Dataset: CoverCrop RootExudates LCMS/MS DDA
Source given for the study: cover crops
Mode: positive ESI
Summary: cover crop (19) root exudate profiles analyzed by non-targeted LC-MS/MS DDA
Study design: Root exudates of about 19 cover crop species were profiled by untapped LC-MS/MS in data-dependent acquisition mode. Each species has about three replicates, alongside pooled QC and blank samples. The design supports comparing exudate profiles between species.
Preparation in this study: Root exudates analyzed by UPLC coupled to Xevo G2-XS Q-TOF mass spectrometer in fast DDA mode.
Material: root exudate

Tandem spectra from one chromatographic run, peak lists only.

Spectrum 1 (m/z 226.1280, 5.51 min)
|Peak m/z|rel. int.|
|-----|-----|
|212.148|60|
|212.141|112|
|211.136|999|
|210.128|503|
|209.116|44|
|197.126|177|
|197.112|77|
|196.112|626|
|184.115|144|
|182.096|57|
|170.095|48|
|77.045|63|

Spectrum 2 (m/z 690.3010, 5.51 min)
|Peak m/z|rel. int.|
|-----|-----|
|576.265|242|
|575.250|479|
|557.244|369|
|412.188|415|
|410.171|472|
|394.181|648|
|337.165|221|
|311.142|615|
|166.084|429|
|146.061|219|
|138.100|270|
|138.091|999|
|116.077|368|
|116.071|913|

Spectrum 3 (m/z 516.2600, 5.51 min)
|Peak m/z|rel. int.|
|-----|-----|
|516.282|999|

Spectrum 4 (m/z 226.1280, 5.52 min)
|Peak m/z|rel. int.|
|-----|-----|
|224.147|100|
|224.139|70|
|212.141|111|
|211.135|856|
|210.135|473|
|210.125|316|
|209.120|83|
|197.118|382|
|196.114|999|
|184.112|105|
|182.097|192|
|181.090|77|
|158.094|85|
|157.088|78|

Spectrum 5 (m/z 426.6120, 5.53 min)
|Peak m/z|rel. int.|
|-----|-----|
|326.284|152|
|323.243|94|
|322.253|96|
|268.216|154|
|228.166|117|
|228.156|103|
|227.176|79|
|220.184|85|
|213.198|105|
|210.152|103|
|209.167|127|
|196.172|190|
|155.130|120|
|114.092|999|

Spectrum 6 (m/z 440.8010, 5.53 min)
|Peak m/z|rel. int.|
|-----|-----|
|326.283|126|
|323.252|78|
|297.258|87|
|276.730|93|
|268.216|136|
|228.161|219|
|220.187|112|
|212.173|97|
|210.151|145|
|209.166|84|
|166.123|69|
|155.129|124|
|115.097|96|
|114.092|999|

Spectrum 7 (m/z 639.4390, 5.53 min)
|Peak m/z|rel. int.|
|-----|-----|
|631.455|310|
|630.949|660|
|630.456|702|
|573.910|189|
|567.917|240|
|567.419|898|
|566.917|999|
|510.873|176|
|510.377|597|
|454.334|382|
|453.837|333|
|341.244|261|
|228.160|405|
|114.090|186|

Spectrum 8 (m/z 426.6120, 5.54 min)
|Peak m/z|rel. int.|
|-----|-----|
|326.292|77|
|322.250|98|
|276.728|77|
|268.214|159|
|228.161|173|
|220.184|127|
|213.198|119|
|212.173|111|
|210.147|180|
|209.166|144|
|196.171|210|
|155.130|148|
|114.091|999|
|100.115|114|

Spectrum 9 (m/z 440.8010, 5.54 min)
|Peak m/z|rel. int.|
|-----|-----|
|341.246|77|
|268.713|86|
|268.223|109|
|268.209|110|
|228.163|188|
|227.176|99|
|212.175|114|
|210.151|154|
|198.151|85|
|196.177|75|
|196.167|127|
|155.129|122|
|114.092|999|
|100.114|91|

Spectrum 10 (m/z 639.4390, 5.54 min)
|Peak m/z|rel. int.|
|-----|-----|
|631.453|293|
|630.950|651|
|630.451|697|
|567.921|266|
|567.421|753|
|566.921|999|
|557.915|271|
|510.881|266|
|510.378|456|
|454.333|351|
|453.836|265|
|341.247|527|
|228.161|396|
|114.092|207|

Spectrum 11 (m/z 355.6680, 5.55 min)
|Peak m/z|rel. int.|
|-----|-----|
|254.125|240|
|203.086|226|
|201.109|217|
|201.098|999|
|182.154|447|
|175.119|438|
|159.098|275|
|158.092|245|
|146.060|279|
|136.079|331|
|135.069|458|
|120.083|373|
|112.088|169|
|87.081|181|

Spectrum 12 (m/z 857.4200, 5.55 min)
|Peak m/z|rel. int.|
|-----|-----|
|857.420|999|
|840.411|548|
|839.409|976|
|592.253|87|

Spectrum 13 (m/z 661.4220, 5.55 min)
|Peak m/z|rel. int.|
|-----|-----|
|661.501|9|
|661.438|999|

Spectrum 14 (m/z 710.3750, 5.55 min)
|Peak m/z|rel. int.|
|-----|-----|
|665.370|545|
|529.316|999|
|512.291|472|
|159.102|751|

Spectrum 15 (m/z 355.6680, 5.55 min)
|Peak m/z|rel. int.|
|-----|-----|
|254.126|185|
|203.081|216|
|201.099|999|
|182.154|280|
|175.119|292|
|165.056|173|
|159.100|218|
|158.093|132|
|136.076|266|
|135.116|135|
|135.069|331|
|123.046|170|
|120.080|178|
|91.055|143|

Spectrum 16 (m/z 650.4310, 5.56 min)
|Peak m/z|rel. int.|
|-----|-----|
|642.458|190|
|641.945|796|
|641.442|743|
|585.399|295|
|578.914|320|
|578.409|837|
|577.909|999|
|529.885|298|
|521.871|506|
|521.368|677|
|465.331|363|
|464.824|441|
|408.283|320|
|341.243|239|

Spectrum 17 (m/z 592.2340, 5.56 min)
|Peak m/z|rel. int.|
|-----|-----|
|575.242|214|
|546.252|431|
|438.184|311|
|437.180|627|
|430.166|202|
|409.188|376|
|319.146|211|
|297.099|159|
|274.719|159|
|274.117|612|
|156.081|999|
|156.073|559|
|146.060|247|
|110.072|945|

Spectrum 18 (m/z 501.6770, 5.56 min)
|Peak m/z|rel. int.|
|-----|-----|
|446.872|218|
|389.815|305|
|341.253|256|
|333.272|212|
|326.286|304|
|324.759|230|
|322.253|271|
|276.730|340|
|268.216|516|
|210.151|631|
|209.168|236|
|196.173|465|
|155.134|257|
|114.092|999|

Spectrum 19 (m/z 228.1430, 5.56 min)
|Peak m/z|rel. int.|
|-----|-----|
|213.152|64|
|212.145|54|
|200.141|96|
|199.137|999|
|198.139|55|
|198.128|62|
|185.121|44|
|184.114|83|

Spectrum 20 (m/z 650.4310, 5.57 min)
|Peak m/z|rel. int.|
|-----|-----|
|641.946|607|
|641.445|985|
|585.403|174|
|584.915|238|
|584.888|170|
|578.411|475|
|577.913|999|
|521.867|376|
|521.371|619|
|465.322|235|
|464.828|339|
|341.246|247|
|228.162|249|
|210.150|189|

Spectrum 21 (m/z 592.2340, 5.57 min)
|Peak m/z|rel. int.|
|-----|-----|
|582.935|133|
|482.686|220|
|437.180|292|
|409.331|121|
|409.202|124|
|399.284|142|
|390.329|222|
|382.317|142|
|319.142|169|
|274.125|289|
|156.076|999|
|146.061|192|
|114.094|110|
|110.075|485|

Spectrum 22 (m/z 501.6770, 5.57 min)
|Peak m/z|rel. int.|
|-----|-----|
|439.368|225|
|389.811|516|
|341.250|295|
|326.279|235|
|324.758|339|
|322.263|276|
|268.213|397|
|210.150|711|
|196.170|366|
|182.153|319|
|155.147|230|
|155.131|173|
|114.100|174|
|114.092|999|

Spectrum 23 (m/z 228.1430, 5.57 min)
|Peak m/z|rel. int.|
|-----|-----|
|213.151|285|
|212.145|318|
|200.139|149|
|199.135|999|
|198.126|144|
|185.121|168|
|184.117|82|
|184.108|43|
|171.103|41|
|157.099|51|

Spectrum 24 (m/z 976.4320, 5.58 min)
|Peak m/z|rel. int.|
|-----|-----|
|976.421|999|
|960.401|98|
|959.407|404|
|958.411|367|
|948.429|28|
|941.390|17|
|932.409|20|
|931.405|21|
|773.333|32|
|772.333|61|
|755.310|44|
|671.282|27|
|608.236|16|

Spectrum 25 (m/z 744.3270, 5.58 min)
|Peak m/z|rel. int.|
|-----|-----|
|744.335|999|
|727.327|14|
|726.327|28|
|426.208|7|
|402.142|10|
|377.169|16|
|376.162|154|
|369.179|19|
|319.141|9|
|196.140|12|
|196.131|12|
|156.077|103|
|110.072|17|

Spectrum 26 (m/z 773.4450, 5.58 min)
|Peak m/z|rel. int.|
|-----|-----|
|773.593|6|
|773.570|15|
|773.513|7|
|773.451|999|

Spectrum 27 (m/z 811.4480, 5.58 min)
|Peak m/z|rel. int.|
|-----|-----|
|811.460|999|
|794.402|41|
|682.472|21|
|530.285|19|
|529.236|187|
|529.215|47|
|511.220|82|
|494.283|21|
|412.245|18|
|410.172|68|
|366.175|20|
|284.189|49|
|247.110|68|
|146.059|27|

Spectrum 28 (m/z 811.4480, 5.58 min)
|Peak m/z|rel. int.|
|-----|-----|
|772.929|92|
|556.280|147|
|530.295|102|
|530.240|134|
|529.232|999|
|511.239|92|
|511.215|293|
|410.179|224|
|410.166|167|
|384.185|132|
|284.196|117|
|284.186|210|
|247.109|502|
|210.197|92|

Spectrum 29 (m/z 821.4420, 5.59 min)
|Peak m/z|rel. int.|
|-----|-----|
|821.444|999|
|804.436|163|
|803.434|333|
|556.276|21|
|411.223|19|

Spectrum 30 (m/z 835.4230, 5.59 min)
|Peak m/z|rel. int.|
|-----|-----|
|835.424|999|
|818.416|155|
|817.414|327|
|570.258|17|
|425.204|17|
